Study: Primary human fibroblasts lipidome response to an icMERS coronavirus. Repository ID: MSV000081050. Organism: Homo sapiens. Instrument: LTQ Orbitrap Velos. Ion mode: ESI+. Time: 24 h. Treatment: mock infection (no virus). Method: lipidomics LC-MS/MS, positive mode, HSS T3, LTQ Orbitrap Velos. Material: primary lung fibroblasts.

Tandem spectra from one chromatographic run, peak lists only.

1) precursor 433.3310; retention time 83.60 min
  (98.984; 100)
  (129.007; 4)
  (133.086; 5)
  (149.023; 44)
  (164.816; 4)
  (208.952; 21)
  (210.950; 19)
  (293.052; 4)
  (320.655; 5)
  (378.675; 4)

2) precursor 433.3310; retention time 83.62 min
  (85.034; 47)
  (99.069; 23)
  (127.008; 80)
  (141.115; 70)
  (149.019; 19)
  (209.019; 13)
  (275.068; 100)
  (289.233; 80)
  (293.152; 38)
  (307.213; 30)
  (320.881; 99)
  (322.035; 14)
  (322.929; 68)
  (373.136; 29)
  (375.220; 23)
  (376.161; 14)
  (415.395; 64)
  (416.340; 36)

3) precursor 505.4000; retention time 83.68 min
  (283.325; 6)
  (388.354; 7)
  (403.712; 7)
  (416.401; 6)
  (423.158; 7)
  (424.380; 6)
  (433.384; 5)
  (437.056; 5)
  (443.461; 5)
  (445.367; 32)
  (446.421; 5)
  (447.409; 25)
  (463.474; 10)
  (469.501; 11)
  (487.486; 100)
  (488.557; 39)
  (489.253; 13)
  (496.726; 8)

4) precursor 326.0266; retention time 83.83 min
  (183.032; 6)
  (265.267; 5)
  (266.037; 100)
  (267.040; 39)
  (268.116; 4)
  (290.223; 4)
  (291.272; 5)
  (307.343; 8)
  (308.238; 36)
  (309.252; 10)

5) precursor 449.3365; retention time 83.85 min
  (85.085; 11)
  (99.120; 11)
  (141.027; 32)
  (142.149; 17)
  (143.126; 9)
  (289.186; 18)
  (290.180; 35)
  (291.193; 31)
  (308.334; 10)
  (333.274; 8)
  (369.422; 8)
  (391.026; 27)
  (405.303; 9)
  (413.465; 10)
  (431.412; 100)
  (432.358; 22)
  (433.322; 14)
  (440.902; 7)

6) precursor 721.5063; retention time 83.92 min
  (184.007; 82)
  (185.081; 13)
  (464.517; 20)
  (519.452; 13)
  (594.429; 22)
  (595.356; 21)
  (620.329; 19)
  (634.441; 30)
  (637.456; 17)
  (639.579; 18)
  (661.630; 65)
  (663.490; 18)
  (678.541; 13)
  (689.610; 18)
  (702.799; 19)
  (703.667; 100)
  (704.711; 36)
  (705.558; 49)

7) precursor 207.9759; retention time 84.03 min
  (94.883; 1)
  (142.903; 1)
  (166.087; 3)
  (166.159; 1)
  (190.122; 3)
  (190.159; 2)
  (193.796; 1)
  (196.991; 1)
  (207.976; 100)

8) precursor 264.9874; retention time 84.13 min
  (221.993; 10)
  (222.977; 100)
  (223.978; 69)
  (224.979; 27)
  (264.987; 68)

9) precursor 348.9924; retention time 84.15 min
  (112.075; 44)
  (116.889; 44)
  (137.167; 45)
  (155.105; 48)
  (184.889; 47)
  (215.065; 53)
  (288.983; 100)

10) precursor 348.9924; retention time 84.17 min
  (95.031; 6)
  (152.974; 6)
  (183.196; 10)
  (193.107; 6)
  (195.080; 21)
  (218.242; 14)
  (233.216; 7)
  (265.257; 6)
  (273.068; 7)
  (275.206; 8)
  (289.051; 13)
  (291.079; 17)
  (305.084; 11)
  (306.059; 12)
  (307.243; 7)
  (313.350; 14)
  (331.239; 100)
  (332.120; 7)

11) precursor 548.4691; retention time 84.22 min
  (298.919; 6)
  (305.256; 7)
  (306.267; 12)
  (377.446; 9)
  (418.401; 10)
  (419.512; 9)
  (463.435; 19)
  (474.432; 21)
  (475.509; 100)
  (488.253; 14)
  (489.444; 44)
  (490.404; 23)
  (491.416; 8)
  (513.471; 8)
  (530.533; 54)
  (531.556; 66)
  (532.907; 9)
  (540.085; 44)

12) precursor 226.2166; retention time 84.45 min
  (72.103; 19)
  (86.099; 39)
  (100.030; 16)
  (123.026; 14)
  (141.090; 5)
  (152.123; 7)
  (166.124; 83)
  (167.108; 35)
  (180.117; 10)
  (181.049; 16)
  (183.199; 8)
  (184.156; 29)
  (184.955; 8)
  (191.132; 6)
  (198.161; 14)
  (208.127; 100)
  (209.124; 33)
  (210.128; 7)

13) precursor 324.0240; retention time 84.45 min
  (222.977; 16)
  (264.003; 45)
  (264.987; 100)

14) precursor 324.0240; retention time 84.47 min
  (179.111; 11)
  (180.060; 13)
  (198.138; 7)
  (250.208; 7)
  (261.288; 7)
  (262.321; 8)
  (264.039; 100)
  (265.094; 64)
  (266.222; 19)
  (267.181; 6)
  (279.226; 6)
  (281.256; 8)
  (282.234; 9)
  (288.349; 5)
  (289.336; 10)
  (305.299; 30)
  (307.343; 19)
  (315.751; 6)

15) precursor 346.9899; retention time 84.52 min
  (118.153; 16)
  (189.012; 7)
  (203.186; 12)
  (205.123; 9)
  (216.103; 8)
  (230.160; 9)
  (245.119; 17)
  (253.169; 10)
  (260.225; 9)
  (277.277; 12)
  (287.168; 38)
  (289.175; 23)
  (304.130; 16)
  (305.310; 19)
  (306.055; 10)
  (319.683; 19)
  (329.333; 100)
  (344.260; 9)

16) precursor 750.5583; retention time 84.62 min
  (184.014; 46)
  (225.106; 6)
  (349.146; 8)
  (361.356; 9)
  (364.333; 25)
  (365.359; 9)
  (387.378; 11)
  (390.386; 24)
  (507.538; 9)
  (626.644; 100)
  (638.675; 7)
  (671.466; 8)
  (690.555; 13)
  (691.478; 12)
  (692.484; 7)
  (707.706; 8)
  (732.699; 43)
  (733.619; 18)

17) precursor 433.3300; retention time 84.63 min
  (98.984; 100)
  (149.023; 45)
  (208.955; 6)
  (210.950; 7)
  (282.890; 5)
  (411.417; 4)

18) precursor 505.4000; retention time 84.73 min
  (249.237; 11)
  (283.192; 8)
  (375.307; 11)
  (377.320; 10)
  (389.980; 11)
  (392.250; 9)
  (421.033; 9)
  (443.362; 18)
  (444.752; 16)
  (445.432; 20)
  (446.268; 12)
  (447.311; 30)
  (459.262; 10)
  (463.340; 13)
  (487.415; 100)
  (488.494; 24)
  (491.786; 9)
  (497.153; 27)

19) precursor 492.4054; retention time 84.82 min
  (269.202; 7)
  (375.674; 9)
  (379.110; 13)
  (406.433; 8)
  (409.173; 7)
  (410.151; 14)
  (432.322; 24)
  (433.241; 13)
  (434.110; 15)
  (435.194; 10)
  (445.759; 9)
  (447.428; 100)
  (448.420; 7)
  (452.546; 10)
  (456.400; 20)
  (474.442; 84)
  (475.475; 49)
  (484.519; 6)

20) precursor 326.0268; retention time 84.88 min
  (266.137; 100)
  (267.049; 36)
  (268.124; 7)
  (269.261; 8)
  (307.363; 11)
  (308.284; 25)
  (309.280; 10)

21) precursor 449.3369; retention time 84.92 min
  (85.111; 14)
  (86.112; 10)
  (141.119; 33)
  (142.115; 28)
  (149.949; 7)
  (179.060; 12)
  (290.324; 47)
  (291.168; 48)
  (308.361; 16)
  (309.287; 13)
  (369.114; 6)
  (389.221; 14)
  (390.269; 8)
  (391.308; 23)
  (405.438; 7)
  (406.947; 10)
  (431.460; 100)
  (440.826; 7)

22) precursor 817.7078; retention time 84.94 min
  (184.017; 100)
  (185.059; 23)
  (186.106; 6)
  (757.701; 8)
  (758.791; 7)
  (759.699; 4)
  (799.841; 42)
  (800.787; 5)

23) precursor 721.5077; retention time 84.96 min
  (184.031; 81)
  (365.288; 13)
  (542.518; 14)
  (580.447; 23)
  (597.665; 23)
  (607.736; 13)
  (633.770; 16)
  (636.280; 18)
  (653.368; 13)
  (661.030; 29)
  (661.827; 18)
  (677.454; 19)
  (679.481; 16)
  (685.553; 24)
  (702.809; 37)
  (703.804; 100)
  (704.676; 39)
  (705.576; 16)

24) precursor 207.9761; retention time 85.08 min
  (90.863; 1)
  (112.109; 1)
  (137.831; 1)
  (148.113; 1)
  (165.976; 1)
  (166.087; 3)
  (166.125; 1)
  (172.090; 1)
  (183.944; 1)
  (190.122; 2)
  (190.158; 2)
  (207.976; 100)

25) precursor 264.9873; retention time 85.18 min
  (221.993; 10)
  (222.977; 100)
  (223.978; 70)
  (224.979; 29)
  (264.987; 71)

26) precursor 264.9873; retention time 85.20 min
  (109.143; 11)
  (123.101; 9)
  (132.038; 55)
  (133.161; 77)
  (134.144; 16)
  (147.065; 10)
  (149.132; 8)
  (163.169; 7)
  (191.166; 10)
  (205.138; 19)
  (207.156; 8)
  (209.221; 8)
  (219.240; 11)
  (221.104; 15)
  (229.288; 8)
  (246.283; 15)
  (247.222; 100)
  (248.198; 16)

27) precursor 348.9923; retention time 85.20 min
  (92.966; 41)
  (109.102; 44)
  (120.988; 42)
  (154.068; 34)
  (168.109; 37)
  (196.912; 38)
  (207.967; 64)
  (216.941; 42)
  (220.748; 43)
  (242.200; 36)
  (288.983; 100)
  (339.224; 36)
  (339.250; 37)

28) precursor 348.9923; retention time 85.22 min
  (89.001; 5)
  (96.037; 5)
  (193.120; 5)
  (233.013; 14)
  (235.200; 6)
  (247.169; 6)
  (249.052; 10)
  (273.196; 12)
  (289.184; 11)
  (291.170; 12)
  (293.165; 8)
  (303.371; 8)
  (308.063; 5)
  (313.363; 18)
  (314.186; 7)
  (330.198; 8)
  (331.311; 100)
  (332.104; 13)

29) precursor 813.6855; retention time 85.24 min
  (184.011; 100)
  (630.697; 4)
  (753.795; 6)
  (754.679; 14)
  (755.634; 6)
  (795.803; 26)

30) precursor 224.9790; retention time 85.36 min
  (105.033; 1)
  (138.001; 3)
  (162.001; 1)
  (164.923; 1)
  (166.957; 11)
  (166.979; 1)
  (179.027; 4)
  (183.113; 2)
  (184.968; 1)
  (196.966; 1)
  (197.039; 1)
  (207.974; 1)
  (224.979; 100)

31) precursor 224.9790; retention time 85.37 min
  (123.110; 7)
  (124.096; 6)
  (125.143; 5)
  (128.153; 7)
  (151.154; 7)
  (165.122; 27)
  (179.007; 100)
  (181.940; 6)
  (183.129; 30)
  (184.045; 12)
  (197.182; 13)
  (207.189; 65)
  (208.153; 8)

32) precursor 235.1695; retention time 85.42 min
  (118.039; 100)
  (179.057; 10)
  (193.063; 20)
  (217.214; 20)

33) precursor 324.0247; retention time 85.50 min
  (177.846; 6)
  (179.039; 18)
  (180.004; 16)
  (209.229; 11)
  (259.241; 8)
  (261.212; 8)
  (263.238; 11)
  (264.061; 100)
  (265.000; 82)
  (266.018; 12)
  (268.233; 5)
  (280.126; 7)
  (282.062; 11)
  (305.349; 19)
  (306.259; 48)
  (307.294; 22)

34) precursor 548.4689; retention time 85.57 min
  (281.277; 8)
  (295.301; 12)
  (305.326; 11)
  (306.152; 10)
  (417.436; 8)
  (418.422; 12)
  (463.139; 32)
  (472.189; 8)
  (475.371; 100)
  (488.264; 26)
  (489.296; 57)
  (490.334; 23)
  (507.352; 9)
  (512.363; 13)
  (513.403; 8)
  (530.405; 73)
  (531.452; 75)
  (540.093; 36)

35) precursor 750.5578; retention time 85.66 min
  (129.160; 5)
  (184.073; 100)
  (185.077; 19)
  (186.078; 11)
  (600.759; 4)
  (626.583; 18)
  (668.824; 5)
  (671.743; 5)
  (704.181; 4)

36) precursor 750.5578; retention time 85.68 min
  (184.011; 100)
  (185.153; 12)
  (186.023; 14)
  (283.320; 13)
  (364.380; 45)
  (387.320; 17)
  (390.347; 40)
  (392.394; 15)
  (604.687; 13)
  (609.603; 33)
  (626.653; 76)
  (627.452; 17)
  (665.673; 37)
  (671.915; 12)
  (690.817; 26)
  (732.736; 73)
  (733.763; 64)
  (741.752; 12)

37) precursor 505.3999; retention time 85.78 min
  (281.173; 9)
  (323.258; 9)
  (359.434; 14)
  (403.797; 11)
  (417.282; 10)
  (420.284; 16)
  (423.354; 19)
  (444.746; 14)
  (445.545; 26)
  (446.672; 23)
  (447.410; 35)
  (448.322; 13)
  (461.321; 14)
  (462.999; 22)
  (475.173; 13)
  (487.504; 100)
  (488.469; 43)
  (496.739; 23)

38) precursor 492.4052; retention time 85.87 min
  (261.139; 10)
  (270.271; 50)
  (271.021; 8)
  (304.152; 9)
  (380.203; 13)
  (387.277; 10)
  (404.420; 13)
  (405.418; 14)
  (408.008; 14)
  (432.239; 39)
  (433.233; 34)
  (434.327; 26)
  (435.306; 9)
  (447.461; 49)
  (456.541; 15)
  (474.407; 100)
  (475.428; 82)
  (483.792; 28)

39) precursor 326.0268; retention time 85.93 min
  (265.975; 100)
  (267.103; 47)
  (268.040; 7)
  (284.130; 6)
  (307.240; 10)
  (308.284; 38)
  (309.305; 8)

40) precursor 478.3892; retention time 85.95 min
  (180.989; 12)
  (391.276; 13)
  (393.120; 26)
  (394.134; 20)
  (403.354; 9)
  (415.297; 10)
  (417.421; 15)
  (418.463; 50)
  (419.203; 44)
  (420.211; 41)
  (428.736; 10)
  (433.382; 20)
  (434.227; 9)
  (436.189; 11)
  (443.268; 12)
  (460.342; 97)
  (461.461; 100)
  (462.331; 12)

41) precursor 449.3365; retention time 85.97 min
  (86.123; 6)
  (99.121; 7)
  (142.186; 24)
  (179.053; 10)
  (222.887; 7)
  (289.167; 9)
  (290.338; 55)
  (291.247; 21)
  (309.309; 8)
  (364.397; 7)
  (365.160; 9)
  (389.429; 25)
  (390.087; 7)
  (391.347; 28)
  (413.389; 18)
  (431.412; 100)
  (432.462; 29)
  (433.238; 11)

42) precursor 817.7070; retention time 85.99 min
  (183.993; 100)
  (185.039; 24)
  (186.063; 10)
  (729.527; 6)
  (757.880; 5)
  (758.642; 11)
  (759.645; 4)
  (799.776; 36)
  (800.645; 15)

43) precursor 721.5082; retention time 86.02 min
  (184.065; 57)
  (397.662; 13)
  (415.069; 19)
  (574.468; 12)
  (577.533; 17)
  (591.001; 13)
  (597.690; 30)
  (633.544; 16)
  (636.610; 14)
  (637.453; 28)
  (661.764; 100)
  (677.005; 16)
  (677.869; 16)
  (685.683; 14)
  (702.913; 13)
  (703.794; 95)
  (704.656; 24)
  (705.686; 16)

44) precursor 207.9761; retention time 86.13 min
  (110.059; 1)
  (121.982; 1)
  (166.087; 2)
  (166.098; 1)
  (190.123; 1)
  (190.159; 1)
  (207.976; 100)

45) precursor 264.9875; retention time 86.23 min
  (221.993; 8)
  (222.977; 100)
  (223.978; 68)
  (224.979; 27)
  (264.987; 68)

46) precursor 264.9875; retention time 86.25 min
  (110.132; 6)
  (132.153; 72)
  (133.080; 100)
  (134.123; 23)
  (149.103; 10)
  (150.161; 7)
  (163.171; 8)
  (181.041; 13)
  (191.127; 6)
  (205.101; 29)
  (206.981; 9)
  (219.174; 14)
  (221.112; 7)
  (223.156; 23)
  (224.016; 5)
  (246.256; 14)
  (247.206; 90)
  (248.066; 11)

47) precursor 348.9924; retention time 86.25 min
  (112.076; 36)
  (113.131; 40)
  (159.876; 45)
  (189.965; 40)
  (288.984; 100)
  (328.167; 43)
  (330.258; 36)

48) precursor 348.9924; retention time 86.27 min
  (137.033; 10)
  (148.922; 13)
  (177.150; 9)
  (195.203; 21)
  (205.178; 8)
  (209.098; 15)
  (220.181; 8)
  (232.969; 11)
  (285.015; 20)
  (291.126; 23)
  (303.261; 10)
  (305.351; 11)
  (307.234; 10)
  (313.383; 10)
  (331.256; 100)
  (332.154; 18)
  (333.016; 10)
  (346.382; 14)

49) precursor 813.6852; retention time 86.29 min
  (183.982; 100)
  (753.665; 4)
  (754.606; 11)
  (755.664; 5)
  (795.736; 24)
  (796.699; 7)

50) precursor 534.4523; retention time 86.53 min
  (307.352; 16)
  (342.952; 14)
  (433.318; 17)
  (439.355; 21)
  (450.135; 13)
  (471.695; 18)
  (473.238; 28)
  (474.363; 44)
  (475.388; 13)
  (476.272; 28)
  (489.498; 17)
  (490.440; 16)
  (491.249; 31)
  (492.686; 14)
  (506.955; 15)
  (516.489; 100)
  (517.538; 84)
  (526.071; 28)

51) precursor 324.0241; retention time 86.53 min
  (222.977; 20)
  (264.003; 42)
  (264.987; 100)

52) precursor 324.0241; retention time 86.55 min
  (179.091; 8)
  (180.013; 13)
  (195.104; 6)
  (208.184; 6)
  (235.122; 13)
  (253.218; 6)
  (263.929; 100)
  (264.972; 92)
  (266.023; 19)
  (280.112; 8)
  (281.141; 9)
  (282.094; 7)
  (287.259; 10)
  (288.216; 5)
  (296.242; 11)
  (305.346; 25)
  (306.232; 57)
  (307.112; 23)

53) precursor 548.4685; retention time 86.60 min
  (306.185; 24)
  (405.101; 10)
  (418.319; 10)
  (449.443; 12)
  (463.115; 16)
  (471.392; 9)
  (475.276; 100)
  (488.342; 23)
  (489.399; 37)
  (490.382; 19)
  (491.326; 8)
  (512.323; 12)
  (513.537; 14)
  (518.714; 13)
  (530.503; 65)
  (531.417; 80)
  (539.950; 38)
  (540.572; 9)

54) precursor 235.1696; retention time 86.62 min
  (118.097; 100)
  (179.179; 7)
  (192.939; 18)
  (217.244; 18)

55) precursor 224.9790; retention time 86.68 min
  (138.001; 3)
  (162.001; 1)
  (164.923; 1)
  (166.958; 13)
  (166.980; 1)
  (179.027; 4)
  (183.113; 2)
  (184.968; 1)
  (196.967; 1)
  (197.038; 1)
  (207.976; 1)
  (224.979; 100)

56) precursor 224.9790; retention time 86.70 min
  (137.183; 9)
  (138.099; 6)
  (139.135; 7)
  (163.068; 4)
  (165.216; 15)
  (167.051; 8)
  (179.049; 100)
  (183.109; 20)
  (184.089; 20)
  (189.187; 10)
  (207.178; 61)
  (207.838; 15)

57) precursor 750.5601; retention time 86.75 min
  (184.100; 60)
  (185.141; 13)
  (364.432; 57)
  (387.344; 40)
  (390.313; 49)
  (514.683; 12)
  (609.016; 21)
  (609.709; 17)
  (626.788; 100)
  (627.664; 31)
  (645.633; 10)
  (663.718; 12)
  (690.778; 18)
  (691.709; 11)
  (692.669; 17)
  (693.558; 13)
  (732.653; 77)
  (733.736; 36)

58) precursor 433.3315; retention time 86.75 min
  (98.984; 100)
  (149.023; 50)
  (156.993; 5)
  (169.004; 5)
  (169.061; 5)
  (208.954; 15)
  (210.950; 29)
  (269.887; 5)
  (320.920; 8)

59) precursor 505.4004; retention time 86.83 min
  (179.208; 23)
  (189.029; 23)
  (207.264; 19)
  (365.283; 28)
  (393.369; 19)
  (417.369; 29)
  (418.191; 26)
  (422.881; 20)
  (435.490; 19)
  (445.338; 51)
  (446.378; 28)
  (447.287; 100)
  (461.434; 21)
  (463.371; 44)
  (475.372; 22)
  (488.575; 68)
  (489.470; 33)
  (496.814; 37)

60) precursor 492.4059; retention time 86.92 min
  (270.247; 26)
  (311.254; 13)
  (361.424; 16)
  (392.994; 17)
  (397.307; 12)
  (407.094; 13)
  (411.246; 19)
  (430.481; 15)
  (431.311; 14)
  (432.375; 36)
  (433.243; 46)
  (434.231; 73)
  (435.278; 13)
  (447.411; 100)
  (456.425; 12)
  (474.457; 74)
  (475.453; 61)
  (484.240; 25)

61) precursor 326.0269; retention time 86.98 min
  (183.224; 5)
  (263.187; 4)
  (266.081; 100)
  (267.105; 42)
  (268.126; 9)
  (284.344; 4)
  (290.355; 6)
  (291.681; 4)
  (307.313; 15)
  (308.344; 28)
  (309.238; 5)

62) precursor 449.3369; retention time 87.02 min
  (99.083; 9)
  (141.151; 45)
  (142.156; 23)
  (143.032; 13)
  (179.042; 10)
  (259.237; 8)
  (289.251; 18)
  (290.185; 52)
  (291.220; 47)
  (308.336; 17)
  (309.305; 16)
  (364.006; 8)
  (365.837; 8)
  (389.190; 68)
  (391.208; 35)
  (431.410; 100)
  (432.375; 22)
  (433.322; 14)

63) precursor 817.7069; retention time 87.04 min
  (183.978; 100)
  (184.985; 32)
  (186.053; 7)
  (757.577; 9)
  (758.696; 6)
  (759.694; 5)
  (799.804; 32)
  (800.804; 4)

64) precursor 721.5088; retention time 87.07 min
  (184.045; 51)
  (185.071; 12)
  (423.500; 11)
  (493.440; 18)
  (573.944; 11)
  (595.525; 11)
  (598.721; 11)
  (609.642; 13)
  (629.521; 12)
  (636.708; 15)
  (661.889; 34)
  (663.543; 12)
  (675.650; 26)
  (679.544; 19)
  (687.021; 12)
  (703.666; 100)
  (704.665; 23)
  (705.684; 22)

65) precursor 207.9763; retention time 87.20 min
  (126.026; 1)
  (145.143; 1)
  (151.121; 1)
  (166.086; 3)
  (207.976; 100)

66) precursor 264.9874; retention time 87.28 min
  (221.993; 8)
  (222.977; 100)
  (223.978; 71)
  (224.979; 28)
  (264.987; 52)

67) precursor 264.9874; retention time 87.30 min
  (109.038; 9)
  (125.148; 6)
  (132.084; 100)
  (133.060; 57)
  (134.098; 19)
  (137.098; 9)
  (149.079; 7)
  (175.085; 6)
  (176.130; 6)
  (177.209; 27)
  (181.064; 16)
  (191.098; 6)
  (203.160; 7)
  (205.131; 17)
  (206.903; 14)
  (223.096; 9)
  (247.206; 95)
  (248.109; 6)

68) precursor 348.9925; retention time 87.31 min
  (112.903; 57)
  (154.154; 57)
  (179.029; 77)
  (232.109; 72)
  (233.782; 60)
  (244.851; 53)
  (264.931; 55)
  (274.027; 68)
  (288.982; 100)

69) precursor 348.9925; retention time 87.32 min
  (111.050; 8)
  (141.112; 9)
  (151.077; 8)
  (179.178; 11)
  (195.208; 7)
  (249.227; 7)
  (267.248; 7)
  (275.330; 10)
  (277.336; 8)
  (289.265; 23)
  (290.132; 10)
  (291.137; 7)
  (303.301; 13)
  (306.293; 10)
  (307.087; 12)
  (313.375; 13)
  (331.345; 100)
  (332.236; 20)

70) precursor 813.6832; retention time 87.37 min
  (183.972; 100)
  (559.476; 5)
  (585.475; 6)
  (728.570; 7)
  (729.596; 5)
  (753.687; 12)
  (754.678; 15)
  (755.659; 7)
  (795.710; 28)

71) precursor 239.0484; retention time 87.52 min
  (124.100; 4)
  (133.066; 13)
  (137.078; 6)
  (155.118; 5)
  (177.115; 7)
  (178.957; 100)
  (181.136; 13)
  (193.152; 6)
  (197.106; 14)
  (203.136; 7)
  (221.053; 47)

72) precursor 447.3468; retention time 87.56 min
  (85.056; 23)
  (99.018; 19)
  (141.058; 79)
  (148.970; 7)
  (289.107; 100)
  (307.208; 32)
  (429.466; 4)

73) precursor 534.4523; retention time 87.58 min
  (271.030; 11)
  (377.376; 12)
  (396.345; 11)
  (440.892; 12)
  (446.998; 12)
  (450.385; 10)
  (452.691; 12)
  (474.489; 36)
  (475.425; 30)
  (476.308; 25)
  (477.240; 9)
  (490.486; 10)
  (493.417; 12)
  (498.860; 12)
  (499.651; 18)
  (516.609; 100)
  (517.518; 44)
  (525.883; 9)

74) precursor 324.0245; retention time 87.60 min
  (179.065; 17)
  (195.062; 11)
  (209.237; 7)
  (234.252; 7)
  (240.195; 6)
  (249.209; 5)
  (260.324; 6)
  (262.901; 17)
  (264.024; 78)
  (264.996; 100)
  (266.046; 15)
  (268.204; 6)
  (278.308; 10)
  (281.305; 9)
  (282.009; 20)
  (289.219; 13)
  (305.377; 56)
  (306.301; 97)
